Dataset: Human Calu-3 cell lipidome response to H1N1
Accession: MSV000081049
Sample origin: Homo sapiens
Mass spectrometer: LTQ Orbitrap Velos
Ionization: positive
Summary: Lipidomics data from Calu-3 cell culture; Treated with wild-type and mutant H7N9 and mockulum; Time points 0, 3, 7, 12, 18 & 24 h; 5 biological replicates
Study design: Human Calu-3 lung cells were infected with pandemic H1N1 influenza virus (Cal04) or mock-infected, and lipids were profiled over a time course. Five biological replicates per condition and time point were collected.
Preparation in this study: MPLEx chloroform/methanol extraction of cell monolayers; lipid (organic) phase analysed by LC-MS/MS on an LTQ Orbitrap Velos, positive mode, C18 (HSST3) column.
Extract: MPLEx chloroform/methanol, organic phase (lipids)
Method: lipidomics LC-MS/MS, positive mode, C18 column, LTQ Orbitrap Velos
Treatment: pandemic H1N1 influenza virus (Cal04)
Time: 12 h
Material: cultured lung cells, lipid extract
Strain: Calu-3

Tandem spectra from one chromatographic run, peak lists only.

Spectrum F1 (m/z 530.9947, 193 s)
366.9916 3
448.9821 12
472.9850 21
486.9666 100
487.7168 4
499.1123 4
513.1539 2

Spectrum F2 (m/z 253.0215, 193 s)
104.9909 100
128.9518 2
171.0191 19
213.0193 5

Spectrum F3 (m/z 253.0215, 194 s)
105.0710 9
151.1953 5
169.0793 3
170.9272 100
187.0094 24
190.9644 4
192.9635 11
195.0451 3
196.0951 3
207.1479 5
209.0984 6
217.2625 12
220.9591 5
222.7689 5
225.2811 5
234.2457 3
235.1204 54
236.0125 5

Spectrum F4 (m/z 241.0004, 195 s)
77.0359 12
104.9764 7
121.1103 5
144.9675 4
149.1352 6
157.1948 4
158.9477 54
165.1048 5
181.0659 20
182.0388 6
191.1459 6
193.1080 4
195.1708 10
196.1371 5
205.1883 13
208.9971 16
223.1056 100
227.0350 15

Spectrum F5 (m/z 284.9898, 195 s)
104.9079 5
129.0494 6
136.0540 5
160.0782 4
176.1548 6
187.1325 7
199.9721 4
203.0365 29
221.1827 8
223.1545 6
227.0663 17
229.1267 10
240.8820 100
243.1376 4
249.2050 8
252.1993 6
253.2274 25
267.1973 65

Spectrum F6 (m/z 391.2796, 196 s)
71.0712 8
113.0903 25
148.9409 86
166.9754 17
261.1975 21
279.0875 100
305.9774 3
347.0726 2
374.0910 2

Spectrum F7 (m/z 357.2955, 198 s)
112.9783 7
113.8509 5
115.0372 71
128.9516 100
134.0901 5
186.9091 11
218.9410 8
227.0300 6
236.0957 5
285.0033 7
287.0027 41
327.0350 5

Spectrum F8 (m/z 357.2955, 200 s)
115.0779 36
133.0016 23
227.1055 21
242.0019 2
245.1197 100
269.0936 2
274.9572 3
330.0718 2
339.1852 5
340.1107 11
341.1595 4
348.7619 4

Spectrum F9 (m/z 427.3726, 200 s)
94.0394 3
101.0585 47
111.0426 100
128.9517 21
129.0529 76
136.0597 47
138.1305 3
147.0632 8
164.9167 5
238.1188 2
269.2075 6
275.8305 2
348.0650 5

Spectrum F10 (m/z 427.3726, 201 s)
111.0546 4
128.9807 13
141.0830 2
269.1718 100
287.2162 22
382.9246 2
410.1851 3

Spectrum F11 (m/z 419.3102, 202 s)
127.0752 54
128.0166 3
149.0448 13
167.0108 3
221.1242 3
273.1626 4
275.2063 100
293.2264 44
297.1407 6
328.8827 3
333.9040 4
334.9661 6
375.0142 10
375.9357 6
378.0118 3
384.2368 4
401.1473 15
402.3512 9

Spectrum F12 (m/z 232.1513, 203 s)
125.0468 4
134.0550 5
147.1352 3
159.9445 4
161.0076 4
169.1658 5
172.1453 14
173.0711 100
174.1944 4
188.9175 3
197.0214 8
204.1145 3
214.0696 20
215.0920 66

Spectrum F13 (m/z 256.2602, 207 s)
99.0852 4
108.9310 4
123.1020 8
134.0421 5
137.9732 5
151.0318 4
158.1864 8
159.0191 10
160.0402 5
171.1058 7
183.0031 6
199.0222 4
212.0646 12
216.1987 6
220.2565 13
221.2226 9
238.1125 100
239.1773 39

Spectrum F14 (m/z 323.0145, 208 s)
98.8581 8
142.9998 7
208.8840 19
210.9902 100
213.0411 9
216.1056 5
225.2093 7
234.9055 5
243.1415 6
249.0553 12
250.8629 11
253.1952 5
259.3107 5
261.1799 7
278.2643 10
281.1068 6
295.2054 10
305.1968 51

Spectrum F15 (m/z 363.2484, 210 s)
149.0152 17
247.1161 100
265.1193 16
278.9810 2
303.1362 2
319.8190 5
333.7410 3
345.1207 17
346.1248 9

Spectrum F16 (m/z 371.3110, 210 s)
101.0583 13
111.0425 35
128.9521 3
129.0528 36
133.0844 5
147.0629 6
177.1100 3
181.1016 2
195.0322 7
211.8250 2
233.1313 2
266.9949 13
285.0055 78
355.0646 100

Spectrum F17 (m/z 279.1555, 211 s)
95.0842 7
109.0993 8
121.0999 10
123.1159 6
135.0129 5
149.0210 33
166.9104 5
168.1702 4
201.0437 9
219.0537 7
233.9893 5
238.8720 6
243.2063 6
248.9705 100
250.9498 36
261.2155 8

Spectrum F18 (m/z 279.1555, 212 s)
148.9901 30
167.0894 8
181.0258 2
204.9735 100
223.2047 6
233.1605 6
235.0872 2
236.2401 3
247.0574 2
261.1861 17
262.1112 3

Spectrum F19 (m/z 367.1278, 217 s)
114.0628 3
159.9893 100
208.0337 20
232.0285 6
308.9706 25
335.0787 18
340.0280 9
349.2541 3

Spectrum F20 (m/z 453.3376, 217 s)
114.0900 2
209.1618 4
228.1559 2
322.2444 12
340.2548 4
435.3268 67
453.3372 100

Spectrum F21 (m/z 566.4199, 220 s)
96.0797 3
114.0899 13
204.0037 7
209.1618 17
210.0468 10
226.1878 4
228.1562 11
238.0243 3
321.2607 3
322.2443 23
339.2709 8
341.2384 8
379.0652 5
435.3268 27
452.3526 5
453.3369 10
548.4091 65
566.4190 100

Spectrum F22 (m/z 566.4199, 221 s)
322.2621 4
379.1497 3
391.0319 12
392.0622 4
401.0115 2
435.3623 22
436.4626 6
453.2665 4
454.3811 2
467.2669 6
548.4239 100
549.4636 40
557.4627 2

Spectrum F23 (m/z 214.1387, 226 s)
96.1102 4
98.0849 8
140.9450 5
143.0707 5
144.1640 9
155.0408 5
156.0795 11
158.0388 61
160.2061 5
169.1250 13
178.2053 14
179.1546 11
182.0460 8
196.1490 100
197.0732 40
200.0468 6

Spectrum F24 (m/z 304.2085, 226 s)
97.0995 1
103.0378 2
114.0897 1
125.0943 5
143.1049 2
144.1003 1
145.0477 10
164.9182 1
185.1157 1
198.1216 2
215.1247 15
227.1245 6
236.0994 8
245.1353 7
268.1236 1
272.0758 13
272.1584 1
304.2076 100

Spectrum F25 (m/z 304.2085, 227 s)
113.0743 3
145.0417 11
183.0885 5
187.0821 7
200.0771 2
215.1037 16
227.1010 12
241.1191 5
244.0338 5
245.2016 29
259.1903 3
268.0562 7
272.1141 100
286.0988 12
287.1460 15

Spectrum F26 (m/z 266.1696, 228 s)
146.9932 9
149.0785 4
150.0028 5
153.0490 8
162.1469 5
167.1713 5
188.9626 4
200.1280 22
207.0842 32
208.0339 5
225.0967 17
231.1016 19
234.0992 13
236.2280 8
238.1137 11
248.0678 100
249.0628 26
250.1393 9

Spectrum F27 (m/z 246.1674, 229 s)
100.0744 21
110.8943 3
187.0937 34
203.0293 11
214.0734 3
214.1514 9
225.9399 2
227.1962 2
246.1645 100

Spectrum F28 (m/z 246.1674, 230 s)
85.0438 7
126.0919 6
138.1783 6
158.1065 10
161.0658 7
169.9856 27
186.1610 8
187.1176 38
188.1487 12
203.1156 7
211.0945 16
228.1965 88
229.1199 100

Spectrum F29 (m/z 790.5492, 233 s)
476.0393 5
527.9821 7
534.2051 6
543.8790 5
605.6577 100
626.2464 15
636.2909 8
641.1066 7
659.1332 6
706.1512 5
710.3749 5
718.6725 12
755.4579 7
759.3834 6
772.4209 17
773.2439 8
775.0571 16
779.5883 7

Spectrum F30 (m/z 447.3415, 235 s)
141.1776 69
185.0063 8
247.1746 8
289.1288 100
307.2858 37
357.9833 7
362.1264 12
372.0754 10
383.9625 9
386.9729 15
399.0397 8
405.3661 8
411.2839 7
420.3096 12
429.0522 43
430.2219 36
431.1241 98
438.0742 8

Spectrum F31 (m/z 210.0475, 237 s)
128.9672 5
138.1716 25
140.1010 41
163.1334 25
192.1786 100
193.1027 53
194.0584 12

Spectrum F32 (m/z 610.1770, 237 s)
149.0426 15
167.0524 3
184.0701 2
221.0810 32
225.0404 2
239.0913 13
266.9949 4
281.0476 15
285.0059 24
299.0575 20
344.9718 3
355.0650 100
373.0776 2
400.9788 12
415.0310 10
418.9913 6
489.0486 2

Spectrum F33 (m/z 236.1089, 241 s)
138.1257 100
159.0627 14
171.8679 11
189.8783 16
194.8823 5
199.8734 5
212.8938 39
222.8889 10
227.9219 7

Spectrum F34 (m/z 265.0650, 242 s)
95.0841 6
109.0995 4
115.0443 4
122.0697 49
123.0775 24
135.1148 4
188.9795 19
206.1392 4
207.1209 7
220.0868 24
222.9734 75
223.0428 4
223.9749 59
224.9753 4
237.1136 53
247.0547 7
247.2374 7
265.0648 100

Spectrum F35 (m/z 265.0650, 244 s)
99.0700 6
131.0282 4
135.1157 7
149.0345 9
177.2018 5
181.0923 4
189.2039 4
191.1589 10
206.0971 37
207.1151 5
209.1347 6
216.9075 3
219.2685 4
229.1084 15
237.2625 5
247.0303 100
247.9384 7
265.0645 11

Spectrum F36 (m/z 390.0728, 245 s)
100.1304 9
155.0255 7
224.0389 8
226.0834 19
267.1014 8
271.2471 9
272.0857 18
291.1136 40
305.0109 22
327.1129 13
328.0241 8
345.2977 24
346.1093 15
348.9407 9
354.0423 18
371.3700 43
372.2571 75
373.1423 100

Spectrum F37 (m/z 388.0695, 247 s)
124.1612 3
138.1004 5
255.1208 5
275.9004 4
324.2053 7
325.1259 7
325.9858 8
328.0733 7
342.1431 5
344.0798 7
344.9577 4
350.0835 4
356.2702 13
359.0397 3
369.3248 8
370.0247 35
371.1545 100
372.0238 4

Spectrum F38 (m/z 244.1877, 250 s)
128.9515 60
133.0991 25
151.8115 22
158.1508 21
172.0694 27
189.8788 50
200.1156 41
201.0436 81
202.8486 24
209.1508 36
220.8600 88
226.1754 100
227.1830 30
236.0598 23
244.1907 95

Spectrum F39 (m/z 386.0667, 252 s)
301.1171 15
312.2907 24
316.2660 13
323.2318 33
325.0617 16
326.0031 15
327.3627 11
328.2871 19
340.0662 13
341.0750 21
342.9176 15
344.9907 12
349.9708 19
354.2197 12
357.9814 11
367.2675 18
368.0995 100
369.1816 88

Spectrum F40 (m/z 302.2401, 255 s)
130.0122 7
151.1788 7
155.9954 10
169.0623 11
181.1852 6
208.0390 7
228.0116 14
230.0427 22
232.2163 11
241.2175 9
242.0721 35
243.9103 12
266.2705 12
267.1632 15
273.9481 12
280.0278 10
284.1878 100
285.2800 84

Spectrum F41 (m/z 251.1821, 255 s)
95.0479 4
98.9827 5
109.0995 6
117.0891 8
119.0831 4
120.0789 9
121.0990 4
138.9909 6
153.0675 9
209.9116 6
223.9730 7
227.9220 100
233.0334 10
233.1132 6
233.1464 4
233.1848 7
237.9169 27
241.9839 30

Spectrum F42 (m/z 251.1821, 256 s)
59.0684 12
117.0677 90
133.0936 3
135.1306 18
151.1315 3
155.0487 4
175.1131 93
191.1637 8
193.0779 21
197.9709 3
205.1467 10
209.2020 7
209.9921 4
215.2032 8
217.0690 3
223.1982 9
233.2442 100
234.2256 4

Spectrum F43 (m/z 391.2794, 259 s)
113.0822 27
148.9530 63
149.9378 52
166.8805 18
167.9509 9
251.0208 3
261.0871 20
262.1320 20
271.1864 3
279.0815 44
280.1743 100
307.0782 5
308.0989 4
356.0801 3
357.2281 3
360.3258 6
374.0652 20
375.1685 13

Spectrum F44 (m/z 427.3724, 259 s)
101.0584 51
111.0426 100
129.0528 67
136.0596 4
147.0629 5
164.9189 4
171.0764 3
197.1005 2
269.2062 4
407.0161 3

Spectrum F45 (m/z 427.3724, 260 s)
111.0156 3
128.9603 15
269.1432 100
287.1568 27
315.2282 2
382.8054 2
409.0764 5
410.2289 2

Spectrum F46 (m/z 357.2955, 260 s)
96.9353 3
101.9226 3
103.0251 3
115.0374 34
179.8221 2
227.9220 14
237.9169 4
245.0697 3
246.0980 3
263.0643 5
267.9641 38
276.8108 3
287.0037 6
298.8427 5
316.8535 100
317.8543 4
326.8486 26
341.0057 3

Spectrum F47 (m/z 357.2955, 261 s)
113.1226 5
114.9706 32
132.9729 17
198.0160 4
213.1873 2
227.2043 16
245.1437 100
253.0768 3
257.0023 5
299.3066 4
311.1263 2
314.0120 3
339.1636 13
340.1369 13

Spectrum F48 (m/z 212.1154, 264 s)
119.1382 12
123.0969 3
129.9478 2
138.0970 3
142.1046 100
152.0731 12
153.1114 10
154.0577 5
166.0813 5
170.7891 6
176.2189 5
177.2245 7
180.1894 3
183.1479 13
184.1662 6
193.1366 14
194.1651 76
195.0930 29

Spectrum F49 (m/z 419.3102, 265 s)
127.0922 52
149.0367 11
166.9470 2
265.2927 5
275.0277 100
275.7028 3
293.1118 49
297.3309 3
303.0599 3
334.0911 3
357.1242 3
360.0356 4
375.0112 3
375.9596 3
383.8854 4
401.0562 19
402.0486 17
411.2713 2

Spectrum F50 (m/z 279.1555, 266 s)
95.0842 23
105.0322 13
107.1258 9
109.0995 14
121.0991 17
127.1453 11
133.0634 12
149.0210 100
258.8174 13
261.1486 15
261.2173 23

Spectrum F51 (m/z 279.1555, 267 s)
145.1022 2
148.9657 23
155.1318 6
167.0470 12
204.9896 100
214.2697 2
219.0805 2
223.2550 4
233.1952 5
234.9727 3
243.1993 8
247.0641 4
251.1272 7
261.2589 40

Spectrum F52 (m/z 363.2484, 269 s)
99.0462 19
149.0358 17
167.0450 3
172.1267 2
247.0386 100
249.0708 2
265.0969 17
278.0508 2
292.0724 3
302.9128 3
305.1756 16
321.9787 3
322.8776 3
327.1791 2
331.1264 2
345.0902 11
346.0543 7
353.9512 3

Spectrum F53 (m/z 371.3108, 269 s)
101.0584 53
106.8596 5
111.0426 100
113.0658 5
128.9528 7
129.0529 96
138.9910 10
147.0631 14
151.9214 5
184.8874 7
195.0338 20
268.2587 11
276.0286 7
285.0048 18
293.0428 5
345.0087 5
355.0643 12
361.9604 9

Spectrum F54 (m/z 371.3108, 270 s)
111.0787 5
128.9691 24
147.0205 21
241.1412 26
259.1357 100
329.4041 2
353.1749 9
354.2157 7
355.1100 27

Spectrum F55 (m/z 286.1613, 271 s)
97.0039 4
98.0953 3
98.9829 4
111.0191 2
113.0694 6
124.9979 6
126.0897 21
154.0840 20
160.9742 5
168.0740 11
177.0648 100
188.0672 3
198.1095 28
200.0998 10
222.9664 3
224.9620 5
227.0428 4
242.1363 3

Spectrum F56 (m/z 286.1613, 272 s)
142.0747 2
154.1035 9
168.1087 3
177.0275 7
198.1471 4
242.0942 100
268.0868 12
269.2000 26

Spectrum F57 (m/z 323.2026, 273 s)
98.9830 21
109.0998 8
113.0580 62
131.0685 100
164.1671 6
189.1084 16
190.2399 7
194.9812 7
236.2017 8
264.9854 13
276.8112 41
286.8067 26
299.8265 23
321.2676 7

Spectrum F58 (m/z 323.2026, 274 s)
113.0386 28
130.9772 44
189.1989 72
191.1774 7
207.1536 20
210.9000 23
213.0558 14
247.1232 84
249.2775 11
251.1472 15
257.8239 11
263.8353 7
265.1031 82
277.1816 7
280.8294 7
287.3572 9
305.1214 100
306.1113 13

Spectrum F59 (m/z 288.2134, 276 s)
85.1000 12
86.0453 6
96.9866 3
106.0316 14
127.0317 7
128.0982 4
159.0107 3
193.0026 5
219.1599 3
225.2142 3
228.2352 5
229.1304 33
230.1073 100
242.9926 4
247.9542 3
253.1394 7
261.1647 3
271.1359 19

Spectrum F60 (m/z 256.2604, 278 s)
131.1091 9
159.0212 59
167.0852 3
174.1755 6
185.1111 6
196.1233 12
196.8492 4
210.1204 17
211.9873 15
213.9731 14
214.9711 6
215.8747 4
220.1723 9
221.0091 8
226.9937 11
228.0958 7
238.2255 100
239.1355 82

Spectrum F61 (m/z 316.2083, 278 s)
102.0900 63
115.0374 2
115.9625 1
117.0680 2
123.1151 19
128.1053 2
144.0635 4
184.1658 2
216.1200 3
246.1087 1
316.2076 100

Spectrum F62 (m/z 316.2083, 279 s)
115.0574 9
123.1205 53
128.1105 9
144.0970 31
188.0931 13
199.0640 10
216.1671 47
244.0334 8
255.1741 25
256.1602 26
257.0443 15
270.1548 16
271.0261 17
272.9579 15
281.2387 24
288.9943 10
298.2150 100
299.1506 29

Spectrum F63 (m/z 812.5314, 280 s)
207.9350 65
454.2943 9
465.3553 5
479.3495 4
563.5371 6
581.3964 6
605.7809 42
627.6328 77
639.8552 5
645.6006 13
665.4353 7
706.8510 4
714.6881 28
725.6547 100
732.8364 7
794.4106 17
795.4941 14
803.7700 8

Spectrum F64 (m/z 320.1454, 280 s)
105.0685 10
107.0478 2
114.0899 6
121.0632 3
123.0424 6
124.0741 100
127.0849 5
133.0631 56
142.0844 14
152.1048 11
179.0677 39
250.1515 22
292.1504 24
320.1441 2

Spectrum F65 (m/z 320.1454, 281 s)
105.0365 3
114.0086 14
132.9594 36
178.9652 97
238.2067 2
250.0482 51
292.0988 100
302.1519 3
303.0652 3

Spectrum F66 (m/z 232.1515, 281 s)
107.0689 100
109.0039 9
116.8600 4
118.1512 5
143.1039 7
170.1152 82
170.9956 11
172.1306 5
173.0803 7
173.0948 16
174.1253 31
193.0206 6
214.1772 31

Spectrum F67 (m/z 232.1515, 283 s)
107.0242 100
170.1632 30
215.1245 12

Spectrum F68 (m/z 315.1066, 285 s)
117.0906 66
187.0820 42
192.9791 13
209.1252 8
218.9860 8
227.0044 20
229.9395 9
241.2368 11
245.1198 9
255.0602 27
259.1825 10
269.2215 30
272.2783 12
274.1894 17
284.9517 11
287.3340 19
297.2379 100
298.0239 37

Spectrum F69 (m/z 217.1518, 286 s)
84.9925 10
87.0697 37
99.1339 8
103.1161 12
111.1502 7
117.0296 5
125.1228 8
142.0107 100
142.8724 4
155.0264 20
156.9824 45
158.0511 14
168.1010 16
172.9915 27
175.8957 46
185.0689 42
199.0719 32
200.0739 10

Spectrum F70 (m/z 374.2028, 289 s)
274.1791 4
286.0794 28
304.0601 59
304.6778 3
356.1390 100
357.0363 16

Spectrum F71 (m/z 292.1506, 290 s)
108.0408 2
124.0732 100
175.1169 3
176.0977 4
191.1416 2
207.0636 6
220.2024 2
222.0492 2
235.2929 3
236.1877 10
250.9976 5
257.1834 6
264.1363 8
274.1108 28
275.2313 12
285.1539 3

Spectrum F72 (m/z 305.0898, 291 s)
139.0563 9
176.8314 9
191.1303 8
193.2196 7
199.1866 10
202.0883 15
217.2515 15
235.1407 18
245.0961 27
259.2531 38
263.2793 9
264.2229 8
268.9879 17
273.1771 26
277.2838 13
287.2157 100
294.0941 6
296.8465 18

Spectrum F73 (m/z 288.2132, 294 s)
106.0849 54
109.0999 1
127.1101 7
144.0999 4
177.0648 4
178.0684 15
227.1972 18
229.1400 37
270.2388 2
288.2130 100

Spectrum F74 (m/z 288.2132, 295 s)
106.0529 60
178.1437 3
208.1524 2
224.0620 4
228.0194 2
229.1065 100
250.2271 3
252.2183 10
256.1963 2
270.2741 23
271.2738 19
